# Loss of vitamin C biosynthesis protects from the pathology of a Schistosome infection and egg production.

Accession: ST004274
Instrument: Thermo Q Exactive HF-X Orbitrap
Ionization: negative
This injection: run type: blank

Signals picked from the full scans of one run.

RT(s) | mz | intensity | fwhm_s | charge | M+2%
500 | 243.062 | 1.4e6 | 13 | 1 | -
500 | 230.013 | 7.3e5 | 10 | - | -
500 | 235.954 | 3.7e5 | 47 | - | -
500 | 136.863 | 6.1e4 | 6 | - | -
500 | 143.021 | 4.9e4 | 34 | - | -
501 | 166.054 | 8.7e5 | 148 | - | -
501 | 306.171 | 5.0e4 | 7 | - | -
503 | 154.947 | 1.3e6 | 20 | - | -
503 | 233.979 | 8.6e4 | 55 | - | -
503 | 251.990 | 7.8e4 | 8 | - | -
503 | 283.274 | 6.8e4 | 17 | - | -
503 | 383.973 | 5.4e4 | 6 | - | -
504 | 154.012 | 1.6e5 | 10 | - | -
504 | 88.042 | 7.5e4 | 32 | - | -
504 | 173.000 | 5.8e4 | 49 | - | -
505 | 236.015 | 8.5e4 | 13 | - | -
506 | 233.078 | 5.7e5 | 12 | 1 | -
506 | 265.083 | 7.5e4 | 10 | - | -
506 | 305.996 | 7.4e4 | 25 | - | -
506 | 232.130 | 5.9e4 | 8 | - | -
506 | 113.036 | 5.3e4 | 9 | - | -
506 | 94.997 | 4.9e4 | 13 | - | -
507 | 170.046 | 7.4e5 | 6 | - | -
507 | 257.078 | 6.0e5 | 7 | - | -
507 | 115.004 | 1.5e5 | 23 | - | -
507 | 185.057 | 9.0e4 | 8 | - | -
507 | 165.058 | 7.9e4 | 6 | - | -
508 | 147.030 | 3.1e5 | 55 | - | -
508 | 351.013 | 2.8e5 | 12 | - | -
508 | 203.067 | 1.9e5 | 9 | - | -
508 | 274.105 | 1.3e5 | 10 | - | -
508 | 132.032 | 1.1e5 | 15 | - | -
508 | 291.084 | 7.7e4 | 9 | - | -
508 | 172.916 | 5.3e4 | 20 | - | -
510 | 329.031 | 1.6e6 | 9 | 1 | -
510 | 174.041 | 6.2e5 | 10 | 1 | -
510 | 164.012 | 4.3e5 | 10 | - | -
510 | 181.014 | 2.2e5 | 14 | - | -
510 | 119.011 | 1.7e5 | 22 | - | -
510 | 374.157 | 1.3e5 | 14 | - | -
510 | 191.056 | 1.3e5 | 54 | - | -
510 | 154.087 | 5.5e4 | 17 | - | -
511 | 239.017 | 3.6e5 | 12 | - | -
511 | 165.058 | 3.5e5 | 6 | - | -
511 | 283.257 | 1.2e5 | 39 | - | -
511 | 96.960 | 7.3e4 | 15 | - | -
511 | 433.015 | 6.2e4 | 8 | - | -
511 | 77.039 | 5.4e4 | 7 | - | -
511 | 448.989 | 5.0e4 | 6 | - | -
512 | 165.014 | 2.0e5 | 7 | - | -
512 | 366.986 | 1.3e5 | 12 | - | -
512 | 260.999 | 1.0e5 | 12 | - | -
512 | 335.902 | 8.1e4 | 49 | - | -
512 | 90.010 | 7.9e4 | 47 | - | -
512 | 124.004 | 5.8e4 | 10 | - | -
512 | 280.903 | 4.9e4 | 14 | - | -
513 | 340.924 | 1.6e5 | 25 | - | -
513 | 255.159 | 1.5e5 | 28 | - | -
513 | 215.067 | 1.4e5 | 9 | - | -
513 | 313.053 | 9.0e4 | 13 | - | -
513 | 344.006 | 8.2e4 | 7 | - | -
513 | 168.050 | 6.0e4 | 17 | - | -
513 | 286.917 | 5.8e4 | 31 | - | -
513 | 158.090 | 5.7e4 | 38 | - | -
513 | 276.973 | 5.5e4 | 6 | - | -
513 | 337.898 | 5.1e4 | 29 | - | -
513 | 158.082 | 4.9e4 | 13 | - | -
514 | 122.022 | 2.5e5 | 202 | - | -
514 | 255.227 | 2.0e5 | 24 | - | -
514 | 145.051 | 1.8e5 | 12 | - | -
514 | 247.094 | 1.6e5 | 10 | - | -
514 | 86.025 | 1.0e5 | 61 | - | -
514 | 121.039 | 1.0e5 | 21 | - | -
514 | 99.045 | 8.4e4 | 37 | - | -
514 | 156.030 | 6.0e4 | 43 | - | -
514 | 356.898 | 5.9e4 | 43 | - | -
515 | 156.999 | 3.0e5 | 162 | - | -
515 | 137.996 | 1.6e5 | 128 | - | -
515 | 141.048 | 8.4e4 | 130 | - | -
515 | 124.043 | 5.3e4 | 58 | - | -
516 | 119.059 | 1.8e5 | 34 | - | -
516 | 255.309 | 1.8e5 | 25 | - | -
516 | 217.030 | 1.6e5 | 10 | - | -
516 | 155.038 | 9.8e4 | 24 | - | -
516 | 165.001 | 9.1e4 | 21 | - | -
516 | 283.029 | 8.5e4 | 12 | - | -
516 | 102.028 | 7.7e4 | 15 | - | -
518 | 179.056 | 1.5e6 | 10 | 1 | -
518 | 215.033 | 5.9e5 | 10 | - | -
518 | 236.919 | 1.1e5 | 43 | - | -
518 | 328.985 | 9.2e4 | 27 | - | -
518 | 228.205 | 8.8e4 | 14 | - | -
518 | 183.103 | 5.7e4 | 19 | - | -
518 | 194.989 | 5.7e4 | 12 | - | -
518 | 197.958 | 5.1e4 | 10 | - | -
518 | 163.004 | 5.0e4 | 18 | - | -
518 | 280.958 | 5.0e4 | 14 | - | -
519 | 239.077 | 8.5e5 | 10 | 1 | -
519 | 136.048 | 6.7e4 | 13 | - | -
519 | 123.904 | 6.1e4 | 10 | - | -
519 | 77.811 | 5.3e4 | 21 | - | -
520 | 93.035 | 5.2e5 | 25 | - | -
520 | 121.054 | 4.8e5 | 10 | - | -
520 | 181.009 | 3.4e5 | 157 | - | -
520 | 271.105 | 8.6e4 | 57 | - | -
520 | 121.021 | 6.9e4 | 14 | - | -
520 | 354.994 | 6.8e4 | 17 | - | -
520 | 77.868 | 6.2e4 | 35 | - | -
520 | 171.078 | 6.0e4 | 21 | - | -
521 | 88.041 | 3.8e5 | 7 | - | -
521 | 121.005 | 3.5e5 | 8 | - | -
521 | 77.040 | 2.6e5 | 15 | - | -
521 | 187.001 | 1.9e5 | 18 | - | -
521 | 348.001 | 1.9e5 | 10 | - | -
521 | 274.105 | 1.3e5 | 9 | - | -
521 | 391.021 | 8.7e4 | 44 | - | -
521 | 418.902 | 8.5e4 | 31 | - | -
521 | 124.004 | 7.4e4 | 44 | - | -
521 | 360.932 | 6.8e4 | 60 | - | -
521 | 241.181 | 5.6e4 | 22 | - | -
522 | 164.980 | 1.3e6 | 6 | 1 | -
522 | 165.035 | 1.9e5 | 16 | - | -
522 | 140.986 | 7.4e4 | 12 | - | -
522 | 282.208 | 7.3e4 | 88 | - | -
522 | 440.883 | 6.9e4 | 50 | - | -
522 | 164.072 | 5.9e4 | 6 | - | -
522 | 164.463 | 5.5e4 | 7 | - | -
522 | 77.822 | 5.4e4 | 9 | - | -
523 | 121.026 | 1.6e5 | 15 | - | -
523 | 119.032 | 1.1e5 | 34 | - | -
523 | 353.028 | 9.4e4 | 22 | - | -
523 | 94.996 | 8.6e4 | 23 | - | -
523 | 89.040 | 5.1e4 | 200 | - | -
525 | 165.059 | 1.4e6 | 14 | - | -
525 | 165.015 | 9.8e5 | 12 | - | -
525 | 121.027 | 3.4e5 | 13 | - | -
525 | 165.026 | 2.9e5 | 21 | - | -
525 | 114.936 | 1.9e5 | 18 | - | -
525 | 132.982 | 1.3e5 | 46 | - | -
525 | 123.034 | 9.7e4 | 23 | - | -
525 | 280.940 | 7.1e4 | 23 | - | -
525 | 163.284 | 6.4e4 | 23 | - | -
526 | 269.005 | 1.4e5 | 15 | - | -
526 | 347.003 | 1.2e5 | 10 | - | -
526 | 284.979 | 1.2e5 | 28 | - | -
526 | 286.974 | 8.0e4 | 12 | - | -
527 | 237.091 | 4.5e5 | 6 | - | -
527 | 165.033 | 2.1e5 | 9 | - | -
527 | 165.006 | 2.1e5 | 14 | - | -
527 | 165.004 | 1.7e5 | 18 | - | -
527 | 225.388 | 1.4e5 | 13 | - | -
527 | 220.887 | 1.1e5 | 18 | - | -
527 | 283.175 | 8.9e4 | 139 | - | -
527 | 139.975 | 8.7e4 | 57 | - | -
527 | 97.030 | 6.0e4 | 38 | - | -
527 | 90.971 | 6.0e4 | 76 | - | -
527 | 141.056 | 5.8e4 | 58 | - | -
527 | 111.045 | 5.0e4 | 28 | - | -
528 | 101.025 | 8.1e5 | 7 | - | -
528 | 220.083 | 7.3e4 | 20 | - | -
528 | 100.004 | 7.0e4 | 29 | - | -
528 | 141.049 | 6.3e4 | 18 | - | -
528 | 211.931 | 6.1e4 | 12 | - | -
528 | 151.051 | 5.3e4 | 14 | - | -
528 | 77.823 | 5.0e4 | 68 | - | -
529 | 343.995 | 1.3e5 | 8 | - | -
529 | 223.028 | 1.0e5 | 10 | - | -
529 | 174.962 | 6.7e4 | 68 | - | -
529 | 384.894 | 5.7e4 | 12 | - | -
529 | 99.020 | 5.3e4 | 6 | - | -
530 | 123.056 | 8.3e4 | 58 | - | -
530 | 154.015 | 6.6e4 | 17 | - | -
530 | 163.062 | 6.3e4 | 13 | - | -
531 | 174.041 | 6.3e5 | 7 | - | -
531 | 77.040 | 2.2e5 | 10 | - | -
531 | 196.065 | 1.2e5 | 64 | - | -
531 | 175.025 | 1.2e5 | 10 | - | -
531 | 121.039 | 1.0e5 | 10 | - | -
531 | 374.157 | 9.9e4 | 12 | - | -
531 | 242.176 | 5.8e4 | 16 | - | -
533 | 283.029 | 5.8e4 | 23 | - | -
534 | 156.991 | 1.8e6 | 7 | - | -
534 | 164.979 | 1.3e6 | 8 | 1 | -
534 | 165.015 | 8.3e5 | 25 | - | -
534 | 89.026 | 2.0e5 | 12 | - | -
534 | 144.975 | 1.4e5 | 100 | - | -
534 | 123.036 | 8.9e4 | 5 | - | -
534 | 203.067 | 6.4e4 | 15 | - | -
534 | 300.883 | 6.3e4 | 21 | - | -
534 | 298.886 | 5.7e4 | 20 | - | -
535 | 103.004 | 9.5e5 | 10 | - | -
535 | 165.016 | 5.3e5 | 25 | - | -
535 | 119.011 | 1.9e5 | 29 | - | -
535 | 179.035 | 1.2e5 | 13 | - | -
535 | 177.040 | 1.1e5 | 17 | - | -
535 | 416.962 | 8.5e4 | 37 | - | -
535 | 199.098 | 5.3e4 | 12 | - | -
535 | 165.578 | 5.1e4 | 19 | - | -
536 | 352.997 | 2.0e5 | 12 | - | -
536 | 354.994 | 1.1e5 | 12 | - | -
536 | 338.985 | 8.7e4 | 60 | - | -
536 | 293.176 | 7.6e4 | 61 | - | -
536 | 156.067 | 6.0e4 | 71 | - | -
536 | 164.072 | 5.8e4 | 21 | - | -
537 | 260.089 | 2.1e5 | 12 | - | -
537 | 255.241 | 1.1e5 | 12 | - | -
537 | 283.355 | 8.2e4 | 10 | - | -
537 | 356.993 | 7.3e4 | 12 | - | -
537 | 311.296 | 5.7e4 | 20 | - | -
537 | 239.140 | 5.6e4 | 22 | - | -
537 | 400.925 | 5.5e4 | 15 | - | -
538 | 158.970 | 1.8e5 | 117 | - | -
538 | 302.948 | 1.2e5 | 7 | - | -
538 | 283.274 | 7.2e4 | 10 | - | -
538 | 456.857 | 6.8e4 | 50 | - | -
538 | 204.913 | 6.5e4 | 56 | - | -
538 | 310.902 | 6.4e4 | 9 | - | -
540 | 255.157 | 1.7e5 | 29 | - | -
540 | 114.980 | 1.3e5 | 15 | - | -
540 | 160.949 | 1.0e5 | 72 | - | -
540 | 299.027 | 7.3e4 | 29 | - | -
540 | 368.919 | 5.0e4 | 9 | - | -
540 | 89.009 | 4.9e4 | 101 | - | -
541 | 348.001 | 2.3e5 | 9 | - | -
541 | 121.027 | 1.6e5 | 12 | - | -
541 | 374.132 | 7.7e4 | 5 | - | -
542 | 347.003 | 2.0e5 | 7 | - | -
542 | 538.860 | 6.2e4 | 32 | - | -
542 | 348.999 | 6.1e4 | 8 | - | -
542 | 154.087 | 5.6e4 | 17 | - | -
543 | 164.981 | 9.4e5 | 14 | - | -
543 | 145.014 | 4.5e5 | 9 | - | -
543 | 121.005 | 2.5e5 | 7 | - | -
543 | 159.030 | 2.0e5 | 17 | - | -
543 | 77.040 | 2.0e5 | 9 | - | -
543 | 114.936 | 1.7e5 | 22 | - | -
544 | 156.991 | 1.8e6 | 9 | - | -
544 | 135.971 | 1.3e6 | 10 | - | -
545 | 96.970 | 1.8e6 | 21 | - | -
545 | 165.059 | 9.4e5 | 19 | - | -
545 | 155.038 | 9.4e4 | 15 | - | -
545 | 143.021 | 7.8e4 | 47 | - | -
545 | 219.062 | 7.2e4 | 8 | - | -
545 | 140.072 | 5.6e4 | 10 | - | -
547 | 255.309 | 1.8e5 | 16 | - | -
547 | 149.945 | 5.9e4 | 31 | - | -
548 | 255.225 | 1.5e5 | 8 | - | -
548 | 237.091 | 1.5e5 | 7 | - | -
548 | 194.947 | 9.2e4 | 31 | - | -
548 | 146.046 | 5.5e4 | 17 | - | -
548 | 125.036 | 5.2e4 | 24 | - | -
549 | 165.983 | 7.7e4 | 52 | - | -
549 | 298.247 | 5.7e4 | 14 | - | -
549 | 141.013 | 5.5e4 | 9 | - | -
550 | 78.959 | 7.1e5 | 30 | - | -
550 | 147.030 | 3.5e5 | 28 | - | -
550 | 178.973 | 3.0e5 | 25 | - | -
550 | 174.947 | 1.9e5 | 28 | - | -
550 | 166.062 | 9.8e4 | 47 | - | -
550 | 289.116 | 7.7e4 | 8 | - | -
550 | 108.045 | 5.6e4 | 12 | - | -
550 | 119.038 | 5.5e4 | 7 | - | -
550 | 314.906 | 4.9e4 | 30 | - | -
551 | 73.029 | 4.8e5 | 153 | - | -
551 | 298.932 | 1.3e5 | 25 | - | -
551 | 283.352 | 9.6e4 | 94 | - | -
551 | 196.984 | 8.6e4 | 21 | - | -
551 | 121.040 | 7.2e4 | 7 | - | -
551 | 163.062 | 5.3e4 | 12 | - | -
551 | 149.024 | 5.2e4 | 13 | - | -
551 | 127.076 | 4.9e4 | 9 | - | -
552 | 165.037 | 1.1e5 | 7 | - | -
552 | 244.986 | 5.6e4 | 41 | - | -
553 | 175.025 | 1.8e5 | 10 | - | -
553 | 255.159 | 1.7e5 | 22 | - | -
553 | 225.390 | 1.2e5 | 34 | - | -
553 | 233.155 | 6.9e4 | 31 | - | -
553 | 128.037 | 6.1e4 | 38 | - | -
553 | 256.233 | 5.6e4 | 9 | - | -
553 | 191.020 | 5.5e4 | 14 | - | -
553 | 308.187 | 5.5e4 | 9 | - | -
555 | 165.058 | 5.5e5 | 5 | - | -
555 | 160.025 | 9.2e4 | 12 | - | -
555 | 168.050 | 6.0e4 | 16 | - | -
555 | 312.172 | 5.0e4 | 23 | - | -
555 | 154.950 | 4.9e4 | 6 | - | -
556 | 165.058 | 7.4e5 | 19 | - | -
556 | 164.979 | 6.6e5 | 6 | - | -
556 | 181.014 | 2.7e5 | 20 | - | -
556 | 179.035 | 1.5e5 | 10 | - | -
556 | 283.257 | 1.1e5 | 38 | - | -
556 | 380.935 | 6.8e4 | 20 | - | -
556 | 364.961 | 5.9e4 | 14 | - | -
557 | 283.177 | 9.9e4 | 39 | - | -
557 | 211.134 | 8.3e4 | 76 | - | -
557 | 139.938 | 6.8e4 | 14 | - | -
557 | 250.948 | 6.5e4 | 35 | - | -
557 | 94.996 | 6.2e4 | 40 | - | -
558 | 246.981 | 2.5e5 | 123 | - | -
558 | 282.958 | 1.2e5 | 38 | - | -
558 | 318.922 | 8.8e4 | 10 | - | -
558 | 96.977 | 8.3e4 | 54 | - | -
558 | 248.058 | 7.5e4 | 71 | - | -
558 | 165.067 | 6.7e4 | 19 | - | -
558 | 124.004 | 6.1e4 | 13 | - | -
558 | 194.989 | 5.4e4 | 29 | - | -
558 | 184.938 | 5.1e4 | 45 | - | -
558 | 270.216 | 5.1e4 | 49 | - | -
559 | 121.032 | 8.5e4 | 12 | - | -
559 | 283.355 | 6.4e4 | 13 | - | -
559 | 155.108 | 5.9e4 | 20 | - | -
560 | 135.971 | 1.5e6 | 7 | - | -
560 | 165.015 | 4.4e5 | 15 | - | -
560 | 260.976 | 8.1e4 | 43 | - | -
562 | 255.310 | 1.7e5 | 35 | - | -
562 | 155.071 | 7.6e4 | 19 | - | -
562 | 158.090 | 5.5e4 | 16 | - | -
563 | 142.996 | 1.7e5 | 123 | - | -
563 | 154.966 | 8.8e4 | 93 | - | -
563 | 166.015 | 7.2e4 | 22 | - | -
563 | 301.879 | 6.8e4 | 10 | - | -
564 | 145.014 | 6.2e5 | 8 | - | -
564 | 94.995 | 6.6e4 | 29 | - | -
564 | 156.067 | 5.6e4 | 50 | - | -
564 | 87.047 | 5.0e4 | 17 | - | -
565 | 286.974 | 8.2e4 | 30 | - | -
565 | 144.067 | 6.9e4 | 153 | - | -
566 | 165.033 | 1.4e5 | 6 | - | -
566 | 158.082 | 5.7e4 | 32 | - | -
566 | 124.042 | 5.0e4 | 16 | - | -
567 | 103.004 | 1.2e6 | 9 | - | -
567 | 286.912 | 2.0e5 | 93 | - | -
567 | 311.296 | 7.1e4 | 28 | - | -
567 | 286.916 | 5.2e4 | 74 | - | -
567 | 168.027 | 5.0e4 | 6 | - | -
569 | 76.970 | 2.1e5 | 78 | - | -
569 | 166.063 | 5.8e4 | 34 | - | -
569 | 123.009 | 5.5e4 | 69 | - | -
570 | 156.991 | 1.8e6 | 27 | - | -
570 | 135.971 | 1.6e6 | 12 | - | -
570 | 165.015 | 4.6e5 | 16 | - | -
570 | 149.945 | 5.5e4 | 13 | - | -
571 | 122.025 | 2.6e5 | 516 | - | -
571 | 98.025 | 2.3e5 | 182 | - | -
571 | 114.936 | 1.7e5 | 50 | - | -
571 | 141.019 | 7.0e4 | 10 | - | -
571 | 280.958 | 5.6e4 | 65 | - | -
572 | 237.092 | 1.3e5 | 7 | - | -
572 | 225.390 | 1.1e5 | 12 | - | -
572 | 121.039 | 9.7e4 | 17 | - | -
572 | 140.986 | 8.8e4 | 58 | - | -
572 | 310.902 | 8.7e4 | 19 | - | -
572 | 292.946 | 7.8e4 | 39 | - | -
572 | 80.012 | 7.3e4 | 39 | - | -
572 | 134.895 | 6.7e4 | 51 | - | -
572 | 167.071 | 6.3e4 | 7 | - | -
572 | 90.971 | 5.8e4 | 46 | - | -
572 | 117.929 | 5.7e4 | 7 | - | -
573 | 165.057 | 3.9e5 | 8 | - | -
573 | 236.988 | 1.2e5 | 12 | - | -
573 | 71.014 | 8.8e4 | 35 | - | -
573 | 112.004 | 7.3e4 | 65 | - | -
573 | 139.040 | 5.1e4 | 30 | - | -
574 | 156.991 | 1.8e6 | 5 | - | -
574 | 115.004 | 4.5e5 | 12 | - | -
574 | 161.046 | 1.9e5 | 67 | - | -
574 | 155.037 | 7.8e4 | 30 | - | -
574 | 265.148 | 6.0e4 | 24 | - | -
575 | 238.109 | 8.4e4 | 13 | - | -
575 | 263.013 | 7.8e4 | 24 | - | -
577 | 137.967 | 7.4e4 | 41 | - | -
577 | 174.829 | 7.2e4 | 21 | - | -
577 | 380.935 | 5.1e4 | 13 | - | -
578 | 199.969 | 7.3e5 | 12 | - | -
578 | 170.833 | 2.5e5 | 59 | - | -
578 | 77.040 | 1.3e5 | 12 | - | -
578 | 278.929 | 8.6e4 | 42 | - | -
578 | 155.038 | 8.1e4 | 14 | - | -
578 | 283.354 | 7.8e4 | 15 | - | -
579 | 72.009 | 8.3e4 | 20 | - | -
579 | 248.057 | 5.8e4 | 12 | - | -
579 | 156.030 | 5.0e4 | 24 | - | -
580 | 220.945 | 2.2e5 | 104 | - | -
580 | 141.048 | 7.9e4 | 75 | - | -
580 | 151.061 | 6.7e4 | 117 | - | -
580 | 356.898 | 6.4e4 | 103 | - | -
580 | 127.076 | 5.8e4 | 66 | - | -
580 | 201.965 | 5.5e4 | 12 | - | -
581 | 156.991 | 1.6e6 | 8 | - | -
581 | 184.062 | 5.2e4 | 13 | - | -
582 | 165.023 | 3.5e5 | 57 | - | -
582 | 165.024 | 2.9e5 | 13 | - | -
582 | 204.971 | 1.5e5 | 52 | - | -
582 | 137.036 | 9.1e4 | 60 | - | -
582 | 155.108 | 5.5e4 | 10 | - | -
584 | 260.918 | 4.9e4 | 8 | - | -
585 | 165.059 | 5.6e5 | 24 | - | -
585 | 120.035 | 1.9e5 | 167 | - | -
585 | 255.241 | 9.2e4 | 8 | - | -
585 | 211.931 | 5.2e4 | 78 | - | -
